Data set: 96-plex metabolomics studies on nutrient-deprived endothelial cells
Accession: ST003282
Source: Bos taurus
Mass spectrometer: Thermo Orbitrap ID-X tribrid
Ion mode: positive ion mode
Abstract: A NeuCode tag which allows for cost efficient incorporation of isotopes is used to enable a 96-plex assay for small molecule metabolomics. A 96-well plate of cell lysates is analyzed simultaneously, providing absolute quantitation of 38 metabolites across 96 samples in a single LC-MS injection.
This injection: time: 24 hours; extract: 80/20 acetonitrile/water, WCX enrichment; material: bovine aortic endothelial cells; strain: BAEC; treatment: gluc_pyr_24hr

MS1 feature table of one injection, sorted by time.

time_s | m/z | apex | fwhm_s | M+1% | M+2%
1141 | 253.301 | 2.2e5 | 6 | - | -
1141 | 254.248 | 2.4e5 | 29 | - | -
1141 | 261.345 | 1.3e5 | 4 | - | -
1142 | 248.264 | 9.1e5 | 6 | 9 | -
1142 | 249.273 | 2.3e5 | 12 | - | -
1142 | 252.262 | 1.2e5 | 4 | - | -
1143 | 248.210 | 2.9e5 | 13 | - | -
1143 | 249.357 | 2.8e5 | 11 | 20 | -
1143 | 246.197 | 2.5e5 | 8 | - | -
1143 | 250.220 | 2.0e5 | 12 | 16 | 27
1143 | 249.223 | 1.1e5 | 8 | - | -
1143 | 259.336 | 1.2e5 | 9 | - | -
1144 | 254.313 | 5.3e5 | 5 | - | -
1144 | 253.229 | 3.1e5 | 8 | 16 | -
1144 | 249.216 | 2.1e5 | 10 | - | -
1144 | 250.276 | 1.1e5 | 13 | - | -
1144 | 251.279 | 2.5e5 | 4 | - | -
1144 | 257.251 | 2.2e5 | 9 | - | -
1144 | 261.270 | 1.5e5 | 7 | - | -
1144 | 259.271 | 1.4e5 | 10 | - | -
1144 | 259.270 | 1.3e5 | 10 | - | -
1145 | 245.194 | 2.7e5 | 14 | - | -
1145 | 251.258 | 1.2e5 | 6 | - | -
1145 | 249.245 | 1.2e5 | 6 | - | -
1145 | 258.256 | 3.4e5 | 10 | - | -
1145 | 253.291 | 1.4e5 | 5 | - | -
1145 | 256.317 | 1.4e5 | 5 | 20 | -
1145 | 257.275 | 1.3e5 | 4 | - | -
1146 | 255.242 | 4.2e5 | 7 | - | -
1146 | 252.262 | 1.6e5 | 4 | - | -
1146 | 256.246 | 2.3e5 | 17 | - | -
1146 | 261.288 | 1.8e5 | 18 | - | -
1146 | 258.236 | 1.8e5 | 11 | - | -
1146 | 258.257 | 1.5e5 | 15 | 28 | -
1147 | 251.279 | 2.6e5 | 3 | - | -
1147 | 246.199 | 2.3e5 | 14 | 9 | -
1148 | 254.313 | 4.7e5 | 5 | - | -
1148 | 249.219 | 1.0e5 | 13 | - | -
1148 | 259.183 | 1.3e5 | 9 | - | -
1148 | 260.275 | 1.2e5 | 6 | - | -
1149 | 256.329 | 4.0e5 | 4 | - | -
1149 | 260.270 | 2.9e5 | 4 | - | -
1149 | 253.291 | 2.1e5 | 4 | - | -
1149 | 253.229 | 1.9e5 | 4 | - | -
1149 | 257.275 | 1.1e5 | 7 | - | -
1150 | 250.252 | 1.2e5 | 8 | - | -
1151 | 259.347 | 8.0e5 | 5 | - | -
1151 | 259.345 | 1.5e5 | 10 | - | -
1152 | 261.275 | 5.6e5 | 5 | - | -
1152 | 256.317 | 3.7e5 | 13 | 17 | -
1152 | 252.304 | 1.6e5 | 4 | 19 | -
1153 | 252.262 | 5.3e5 | 8 | - | -
1153 | 248.243 | 2.4e5 | 16 | - | -
1153 | 250.252 | 2.1e5 | 5 | - | -
1153 | 259.357 | 2.1e5 | 8 | - | -
1153 | 251.277 | 1.2e5 | 6 | - | -
1153 | 261.280 | 1.2e5 | 10 | - | -
1154 | 249.270 | 2.7e5 | 8 | - | -
1154 | 248.267 | 1.9e5 | 6 | - | -
1154 | 247.236 | 1.7e5 | 13 | - | -
1154 | 256.329 | 6.1e5 | 5 | 26 | 10
1154 | 261.274 | 4.7e5 | 6 | - | -
1154 | 256.341 | 3.6e5 | 9 | 27 | -
1154 | 256.336 | 2.0e5 | 11 | - | -
1154 | 257.320 | 1.7e5 | 11 | - | -
1154 | 259.351 | 1.5e5 | 10 | - | -
1154 | 259.265 | 1.4e5 | 7 | - | -
1154 | 253.285 | 1.1e5 | 6 | - | -
1155 | 251.259 | 5.1e5 | 3 | - | -
1155 | 249.276 | 4.8e5 | 4 | - | -
1155 | 251.279 | 4.4e5 | 8 | - | -
1155 | 248.240 | 2.5e5 | 15 | 18 | -
1155 | 252.304 | 1.6e5 | 3 | - | -
1155 | 259.336 | 7.8e5 | 4 | - | -
1155 | 255.243 | 1.2e5 | 4 | - | -
1156 | 253.291 | 4.9e5 | 6 | 18 | -
1156 | 249.246 | 3.9e5 | 14 | - | -
1156 | 252.262 | 5.4e5 | 7 | 17 | -
1156 | 251.258 | 5.0e5 | 4 | - | -
1157 | 249.289 | 1.8e5 | 6 | - | -
1157 | 247.257 | 1.7e5 | 9 | - | -
1157 | 259.336 | 8.2e5 | 8 | - | -
1158 | 250.282 | 7.5e5 | 7 | - | -
1158 | 249.276 | 6.7e5 | 8 | 14 | 19
1158 | 249.279 | 3.5e5 | 6 | 26 | 35
1158 | 246.332 | 2.2e5 | 6 | - | -
1158 | 250.295 | 2.1e5 | 8 | - | -
1158 | 249.290 | 1.7e5 | 10 | - | -
1158 | 248.190 | 1.3e5 | 6 | - | -
1158 | 250.252 | 1.8e5 | 8 | - | -
1158 | 255.297 | 1.7e5 | 11 | 13 | -
1158 | 257.329 | 1.6e5 | 7 | - | -
1158 | 253.285 | 9.9e4 | 6 | - | -
1159 | 250.255 | 1.1e5 | 3 | - | -
1160 | 249.292 | 1.7e5 | 5 | - | -
1162 | 245.332 | 5.3e5 | 7 | - | -
1162 | 260.348 | 2.8e5 | 11 | - | -
1163 | 246.335 | 4.6e5 | 10 | - | -
1163 | 245.326 | 1.7e5 | 14 | - | -
1163 | 253.314 | 1.2e5 | 11 | - | -
